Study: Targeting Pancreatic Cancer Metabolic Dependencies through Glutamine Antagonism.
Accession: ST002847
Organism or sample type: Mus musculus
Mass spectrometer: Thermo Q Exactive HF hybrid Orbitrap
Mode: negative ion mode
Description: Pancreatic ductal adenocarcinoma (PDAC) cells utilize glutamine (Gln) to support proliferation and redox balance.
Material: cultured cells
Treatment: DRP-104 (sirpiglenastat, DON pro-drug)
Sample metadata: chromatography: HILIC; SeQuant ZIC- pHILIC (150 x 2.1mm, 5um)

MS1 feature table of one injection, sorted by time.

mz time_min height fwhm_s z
166.0139 10.08 6.3e4 9 -
163.9992 10.08 2.9e4 13 -
140.0705 10.11 8.9e4 37 -
179.0553 10.11 6.6e4 43 -
78.0200 10.11 3.1e4 12 -
121.9016 10.11 3.0e4 12 -
152.9952 10.11 2.8e4 8 -
205.8315 10.13 9.8e4 132 -
167.0201 10.15 1.4e5 10 -
338.0030 10.15 1.2e5 12 -
244.9751 10.15 3.9e4 9 -
121.9211 10.15 3.3e4 9 -
78.0189 10.15 2.8e4 8 -
245.1136 10.17 6.8e4 14 -
121.9226 10.17 4.1e4 5 -
201.0874 10.17 3.1e4 14 -
145.0607 10.20 7.2e4 13 -
232.9825 10.20 6.3e4 13 -
89.0415 10.20 5.4e4 33 -
384.9650 10.22 2.8e4 10 -
127.9832 10.24 1.0e5 14 -
210.9462 10.24 9.3e4 12 -
211.0569 10.24 8.8e4 12 -
166.0153 10.24 5.9e4 19 -
155.9459 10.24 3.7e4 13 -
172.9165 10.24 3.5e4 17 -
78.0205 10.24 3.0e4 10 -
128.0358 10.26 9.1e4 13 -
85.0282 10.26 8.6e4 32 -
166.0926 10.26 6.0e4 14 -
82.9529 10.26 4.0e4 91 -
91.0368 10.26 3.7e4 13 -
346.1167 10.26 3.6e4 9 -
172.9988 10.26 3.3e4 12 -
214.8318 10.28 1.1e5 13 -
369.1198 10.28 6.5e4 12 1
168.0492 10.28 5.8e4 16 -
166.9742 10.28 5.5e4 13 -
194.9389 10.28 4.1e4 43 -
94.9629 10.30 1.1e5 13 -
223.7974 10.30 9.7e4 11 -
212.8338 10.30 9.3e4 14 -
221.7994 10.30 7.1e4 10 -
199.0005 10.30 6.6e4 12 -
123.8763 10.30 3.3e4 11 -
162.9594 10.30 3.1e4 15 -
181.1144 10.33 1.8e5 16 1
94.9959 10.33 1.1e5 16 -
127.9821 10.33 7.9e4 7 -
225.7950 10.33 4.5e4 12 -
216.8295 10.33 3.3e4 13 -
76.9565 10.33 2.7e4 22 -
127.8960 10.35 1.2e5 11 -
243.0453 10.35 8.1e4 8 -
166.0916 10.35 6.0e4 16 -
91.0364 10.35 3.9e4 41 -
161.0555 10.35 3.9e4 16 -
244.0664 10.35 3.5e4 10 -
163.0600 10.37 3.4e4 15 -
129.0180 10.40 1.4e5 20 -
261.0116 10.40 4.3e4 7 -
223.0269 10.40 3.6e4 18 -
78.0313 10.40 3.6e4 6 -
157.1224 10.40 3.2e4 105 -
224.8025 10.40 3.2e4 16 -
126.9037 10.42 1.3e5 27 -
239.0295 10.42 1.0e5 8 -
121.9233 10.42 6.0e4 19 -
115.0023 10.42 5.6e4 9 -
167.0570 10.42 5.1e4 7 -
224.0120 10.42 5.0e4 9 -
78.0419 10.42 3.9e4 10 -
241.0265 10.42 3.2e4 7 -
167.8358 10.44 1.0e5 13 -
218.9878 10.44 6.4e4 14 -
134.8925 10.44 6.1e4 8 -
121.9004 10.44 5.1e4 7 -
78.0304 10.44 4.1e4 7 -
78.0190 10.44 3.6e4 5 -
291.0644 10.46 1.5e5 10 1
169.8331 10.46 1.0e5 14 -
138.8588 10.46 4.8e4 51 -
121.9459 10.46 4.7e4 17 -
191.0187 10.46 4.5e4 11 -
399.1300 10.46 3.9e4 12 -
78.0201 10.46 3.8e4 17 -
229.0708 10.46 2.7e4 66 -
168.8355 10.46 2.6e4 10 -
360.0857 10.48 1.2e5 9 1
78.9176 10.48 1.2e5 7 -
171.8301 10.48 5.3e4 15 -
189.0760 10.48 4.8e4 8 -
179.0556 10.48 4.7e4 18 -
121.9446 10.48 4.7e4 12 -
195.8101 10.48 4.6e4 15 -
262.9951 10.48 4.5e4 8 -
111.0076 10.48 3.2e4 15 -
170.8325 10.48 3.1e4 16 -
173.0447 10.48 2.7e4 9 -
290.0874 10.51 1.6e5 9 1
181.0260 10.51 1.5e5 18 -
218.9855 10.51 1.2e5 7 -
121.9011 10.51 6.3e4 13 -
132.8386 10.51 6.1e4 9 -
260.9972 10.51 5.6e4 7 -
78.0419 10.51 5.6e4 8 -
326.0638 10.51 4.8e4 9 -
78.0305 10.51 4.2e4 7 -
171.8311 10.51 4.0e4 11 -
329.1232 10.51 3.8e4 12 -
91.0049 10.51 3.4e4 13 -
152.8831 10.51 3.0e4 11 -
207.0674 10.53 1.4e5 10 -
119.0337 10.53 8.9e4 35 -
160.8408 10.53 6.0e4 17 -
115.0025 10.53 4.6e4 15 -
195.9996 10.53 4.6e4 9 -
487.6963 10.53 4.5e4 22 -
358.1240 10.53 4.1e4 10 -
307.9993 10.53 3.9e4 11 -
267.0342 10.55 1.8e5 8 -
216.9916 10.55 9.8e4 14 -
161.0559 10.55 9.3e4 9 -
211.9304 10.55 7.1e4 26 -
362.0253 10.55 6.7e4 9 -
212.9276 10.55 6.5e4 15 -
371.0073 10.55 6.4e4 8 -
289.9077 10.55 5.4e4 22 -
259.1041 10.55 5.3e4 9 -
249.0237 10.55 5.0e4 9 -
286.0441 10.55 4.5e4 13 -
202.0823 10.55 4.0e4 10 -
268.8004 10.55 4.0e4 11 -
232.0932 10.55 3.9e4 10 -
361.9732 10.55 3.7e4 14 -
266.0379 10.55 3.5e4 10 -
215.0550 10.55 3.4e4 51 -
408.1610 10.55 3.3e4 31 -
370.0109 10.55 3.2e4 8 -
270.7973 10.55 3.1e4 11 -
146.0445 10.55 2.9e4 21 -
168.0492 10.55 2.7e4 11 -
421.9289 10.55 2.7e4 13 -
287.9106 10.58 1.5e5 22 -
331.0708 10.58 1.2e5 9 -
406.9012 10.58 9.3e4 10 1
208.9882 10.58 9.2e4 10 -
175.0714 10.58 9.1e4 11 -
136.8761 10.58 8.0e4 11 -
418.1111 10.58 7.5e4 21 -
260.9172 10.58 6.3e4 14 -
313.0391 10.58 6.1e4 11 -
132.9449 10.58 5.2e4 10 -
315.9038 10.58 4.0e4 13 -
288.1191 10.58 3.9e4 10 -
131.0449 10.58 3.7e4 10 -
304.0151 10.58 3.6e4 18 -
188.0666 10.58 3.4e4 11 -
343.0497 10.58 3.1e4 14 -
228.0981 10.58 3.0e4 10 -
364.1175 10.58 2.9e4 8 -
170.0447 10.58 2.8e4 13 -
316.9014 10.58 2.7e4 11 -
191.0665 10.60 1.8e5 18 -
169.0973 10.60 1.6e5 20 -
329.9218 10.60 1.4e5 13 -
174.9460 10.60 1.1e5 11 -
138.8740 10.60 1.1e5 10 -
275.9344 10.60 6.3e4 11 -
396.8640 10.60 5.9e4 11 1
344.1089 10.60 5.8e4 11 -
121.9247 10.60 5.4e4 9 -
363.9700 10.60 3.5e4 13 -
412.0707 10.60 3.3e4 11 -
440.8704 10.60 3.2e4 7 -
278.9276 10.60 2.7e4 11 -
420.1076 10.60 2.7e4 21 -
140.8713 10.60 2.7e4 7 -
96.9856 10.63 9.7e4 11 -
335.9013 10.63 6.7e4 11 -
92.9429 10.63 6.6e4 17 -
139.0062 10.63 5.4e4 13 -
94.9406 10.63 4.7e4 17 -
277.9302 10.63 4.3e4 11 -
306.0119 10.63 3.6e4 11 -
128.8906 10.63 2.7e4 9 -
259.9199 10.65 1.3e5 11 1
252.9406 10.65 9.8e4 14 -
346.8900 10.65 7.3e4 11 -
366.8847 10.65 5.9e4 18 1
303.2327 10.65 4.1e4 13 1
236.9271 10.65 4.1e4 15 -
380.9042 10.65 3.6e4 10 -
348.8872 10.65 3.6e4 11 -
157.0499 10.65 3.0e4 33 -
98.9833 10.65 2.9e4 10 -
197.9572 10.67 1.1e5 12 -
96.9510 10.67 1.0e5 5 -
92.9104 10.67 6.3e4 5 -
370.8671 10.67 6.2e4 17 1
